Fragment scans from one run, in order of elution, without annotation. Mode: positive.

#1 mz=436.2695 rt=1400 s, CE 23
85.9675:189, 119.0216:178, 126.9665:154, 202.0772:999, 203.0812:162
204.9421:175, 290.6863:165, 307.0271:178

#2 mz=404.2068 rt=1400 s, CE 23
76.1101:163, 108.9548:196, 151.0857:172, 202.0776:999, 228.9644:746
277.2351:173, 314.7733:189, 330.9847:173, 354.9405:199

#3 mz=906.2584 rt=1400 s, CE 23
98.0117:185, 202.0774:999, 203.0811:259, 228.9607:320, 234.2680:219
261.0575:185, 332.2828:187, 343.1528:199, 384.8782:205, 485.9353:213
528.8104:217, 548.0375:220, 582.6573:189

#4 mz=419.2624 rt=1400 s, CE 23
122.0607:246, 202.0778:999, 207.8158:256, 388.2380:237, 405.6627:231
416.6841:218

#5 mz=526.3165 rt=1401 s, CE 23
75.8981:175, 184.2138:162, 202.0779:999, 228.9689:271, 237.9357:192
287.7777:191, 399.8490:176, 442.3972:215

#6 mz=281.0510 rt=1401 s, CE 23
52.9392:158, 70.8766:148, 161.1685:154, 202.0779:999, 281.0517:662

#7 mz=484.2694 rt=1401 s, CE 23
138.0386:155, 147.0497:152, 202.0781:999, 228.9680:260, 283.1017:159
484.2755:447

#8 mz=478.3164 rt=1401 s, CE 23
123.8887:117, 202.0778:999, 287.9598:115, 399.0723:140

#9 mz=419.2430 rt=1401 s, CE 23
68.0898:261, 88.9784:722, 157.1948:280, 202.0780:999, 228.9636:563
233.1855:310, 338.0258:275

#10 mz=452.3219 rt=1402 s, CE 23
72.8858:156, 202.0777:999, 228.9702:187, 319.9857:192, 403.3849:183

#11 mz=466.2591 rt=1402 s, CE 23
194.9122:142, 202.0777:999, 212.9854:131, 228.9688:190, 356.1286:165

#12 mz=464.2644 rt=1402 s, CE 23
55.0282:499, 101.0295:555, 169.1728:532, 202.0890:999, 228.9679:592
234.0406:482, 269.9464:564, 299.0778:558, 335.1821:497

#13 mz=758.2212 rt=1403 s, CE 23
80.9480:77, 91.9165:69, 116.8777:61, 119.9386:59, 149.0451:101
153.8980:62, 165.8832:53, 167.0556:139, 174.1570:57, 221.0846:223
225.0433:131, 228.9624:77, 239.0954:189, 250.0883:71, 281.0509:404
295.1039:76, 299.0616:999, 341.0180:128, 355.0705:408, 359.0287:356
393.0503:60, 395.9424:69, 415.0373:418, 429.0887:639, 491.6717:60
503.1078:484, 673.2512:59

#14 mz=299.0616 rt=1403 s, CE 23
62.0530:302, 69.0506:365, 102.8889:420, 108.8650:273, 114.0543:286
144.8176:333, 157.1277:280, 202.0658:530, 225.1279:599, 228.9612:999
228.9750:519, 245.8490:360, 287.9947:311, 299.0615:385

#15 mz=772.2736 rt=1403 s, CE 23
184.7743:560, 221.1827:638, 228.9672:999, 270.0924:643, 277.9170:598
279.1128:518, 320.8283:481, 468.6556:493, 742.2125:523

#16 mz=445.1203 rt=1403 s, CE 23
50.9986:859, 54.0832:999, 111.0928:914, 127.9985:962, 146.0889:825
164.9419:952, 172.9046:941

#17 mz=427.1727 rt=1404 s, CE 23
53.0579:201, 84.0098:176, 86.0355:181, 183.1934:221, 202.0657:405
228.9677:434, 275.7862:177, 306.1826:217, 374.9269:206, 427.1729:999

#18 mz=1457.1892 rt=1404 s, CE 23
202.0888:999, 361.7278:571, 374.8806:535, 499.1944:506, 1364.0797:715
1419.2488:757

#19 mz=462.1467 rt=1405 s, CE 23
61.0846:519, 202.0891:999, 228.9708:723, 311.0886:592

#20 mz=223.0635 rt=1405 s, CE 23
55.0522:163, 155.8486:186, 201.1203:165, 202.0891:330, 223.0634:999

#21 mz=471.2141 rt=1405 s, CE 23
79.1103:195, 95.8798:235, 228.9673:240, 471.2148:999

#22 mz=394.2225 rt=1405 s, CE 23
88.9780:893, 116.0874:626, 117.8770:705, 202.0658:824, 212.0739:537
228.9647:999

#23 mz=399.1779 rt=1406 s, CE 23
50.4548:19, 75.4609:18, 75.7469:21, 78.2038:19, 79.3795:23
95.8162:22, 107.2139:20, 148.2877:21, 170.2562:21, 228.9713:62
246.5286:20, 265.2942:19, 399.1776:999

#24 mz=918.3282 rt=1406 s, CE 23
156.8289:168, 158.9947:185, 228.9588:999, 228.9742:416, 300.9815:184
504.8720:178, 672.5467:220

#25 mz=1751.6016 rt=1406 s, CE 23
170.4160:593, 185.0208:626, 202.0889:999, 240.8512:629, 329.5941:527
345.8939:564, 517.0390:651, 530.2031:561, 1435.4248:669, 1684.9214:777

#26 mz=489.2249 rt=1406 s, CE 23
60.9192:58, 87.8928:56, 111.0508:60, 133.8801:50, 228.9632:65
439.3251:53, 489.2253:999

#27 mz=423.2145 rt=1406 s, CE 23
52.0692:51, 57.0701:49, 88.9782:61, 97.1138:45, 127.0350:51
141.9024:48, 202.0890:98, 219.7520:47, 228.9596:90, 340.3239:53
402.8938:55, 423.2137:999

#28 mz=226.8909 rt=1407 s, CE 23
52.7579:499, 55.3955:430, 62.5982:456, 63.2208:459, 72.2983:450
72.5276:439, 74.5557:494, 82.3172:527, 86.2576:496, 91.7045:533
147.3596:504, 201.3389:488, 202.0890:999

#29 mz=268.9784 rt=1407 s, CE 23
50.0159:545, 97.1194:496, 103.1264:503, 180.8914:535, 192.9832:467
228.9669:999

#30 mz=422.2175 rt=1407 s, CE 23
52.9001:654, 53.0662:705, 70.9598:585, 135.9282:721, 203.0699:847
228.9655:999, 313.1008:743, 322.1303:810

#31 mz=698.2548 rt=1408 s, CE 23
176.1357:299, 228.9621:999, 295.1027:467, 302.8460:265, 350.7856:269
545.6096:330

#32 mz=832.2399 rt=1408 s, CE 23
88.9783:94, 157.0650:82, 213.0655:73, 221.0848:145, 222.0466:74
228.9656:180, 258.2076:74, 281.0518:199, 299.0620:347, 355.0697:999
383.1806:84, 415.0364:161, 429.0862:99, 440.0776:75, 484.1045:86

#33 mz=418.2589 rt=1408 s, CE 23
92.1304:721, 104.8681:733, 109.0579:810, 182.1183:700, 228.9656:999
274.0818:724, 287.1201:872

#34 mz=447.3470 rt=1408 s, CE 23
103.8758:999, 108.9742:865, 138.8388:759, 170.8898:762, 205.0804:879
360.1674:744, 443.7704:910

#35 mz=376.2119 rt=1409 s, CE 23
113.8436:999, 158.9551:801, 174.8463:783, 193.7864:829, 193.9805:816
205.8316:793, 228.9621:930, 313.9886:902

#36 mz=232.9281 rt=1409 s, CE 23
64.0128:849, 73.0576:999, 78.9450:792, 96.8671:807, 159.0019:797
218.0543:830, 222.1754:783, 232.9287:806

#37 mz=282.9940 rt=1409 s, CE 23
60.7640:908, 75.7313:957, 82.5694:981, 149.5407:999, 207.5346:997

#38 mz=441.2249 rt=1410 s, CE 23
58.9934:32, 71.9484:34, 77.0602:33, 228.9614:67, 228.9742:36
281.8040:38, 327.0728:34, 357.1488:35, 441.2239:999

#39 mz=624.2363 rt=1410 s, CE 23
105.9241:459, 183.0450:446, 183.1386:562, 184.2348:458, 202.0657:938
216.9025:585, 228.9687:999, 239.7622:533, 243.2381:472, 409.4510:472
478.9263:571, 485.3215:569

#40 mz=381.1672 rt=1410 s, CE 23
108.8743:61, 228.9668:57, 283.8649:52, 296.9817:46, 342.0450:57
381.1669:999

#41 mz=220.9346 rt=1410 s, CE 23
90.9766:999, 123.1067:139, 171.0141:170

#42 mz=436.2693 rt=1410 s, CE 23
72.0014:857, 76.9084:719, 105.0497:832, 191.1163:999

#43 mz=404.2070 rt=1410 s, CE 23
73.0088:632, 73.9537:667, 88.9782:999, 198.8715:687, 211.2122:650
229.2116:726, 250.8819:625, 353.9468:802

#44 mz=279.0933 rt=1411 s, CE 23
77.0655:60, 85.8856:51, 141.1412:58, 279.0930:999

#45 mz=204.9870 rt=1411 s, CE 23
59.0808:125, 60.0032:106, 74.0235:116, 88.9784:149, 162.9834:113
204.9867:999

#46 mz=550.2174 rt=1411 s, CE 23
67.0011:340, 97.9896:307, 122.1146:327, 136.8448:313, 228.9620:999
451.9510:311, 478.7316:318, 529.7020:347

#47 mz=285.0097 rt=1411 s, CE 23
63.1620:757, 75.8239:806, 77.1649:710, 95.1484:999, 102.2182:837
102.7830:699, 233.3878:904, 282.3740:827

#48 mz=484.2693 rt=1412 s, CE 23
88.9783:385, 92.9491:369, 98.1219:331, 202.0657:634, 228.9602:524
228.9727:774, 484.2760:999

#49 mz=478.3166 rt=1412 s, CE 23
123.9865:641, 153.8443:595, 228.9696:999, 231.9183:575, 453.9540:533

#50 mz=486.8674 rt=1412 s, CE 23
61.0222:529, 75.0732:631, 106.9849:574, 177.2056:560, 228.9633:999

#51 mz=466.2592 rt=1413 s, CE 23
50.5505:751, 54.7305:856, 75.0540:755, 78.7451:994, 82.6195:912
83.3218:798, 104.4545:759, 111.9661:838, 115.6187:999, 148.3615:901
227.0700:820, 289.5230:813

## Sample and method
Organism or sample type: Homo sapiens
Acquired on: Thermo Orbitrap Exploris 240
Preparation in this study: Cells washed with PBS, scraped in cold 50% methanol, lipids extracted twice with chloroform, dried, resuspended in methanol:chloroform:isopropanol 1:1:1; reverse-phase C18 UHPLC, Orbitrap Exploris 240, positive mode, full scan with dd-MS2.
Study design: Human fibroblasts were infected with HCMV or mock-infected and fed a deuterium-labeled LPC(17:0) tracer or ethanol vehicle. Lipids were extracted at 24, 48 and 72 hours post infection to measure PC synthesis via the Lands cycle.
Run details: material: cultured fibroblast cells; strain: HFF-hTERT fibroblasts; treatment: HCMV infection (TB40/E-GFP); time: 24 hours post infection
Project: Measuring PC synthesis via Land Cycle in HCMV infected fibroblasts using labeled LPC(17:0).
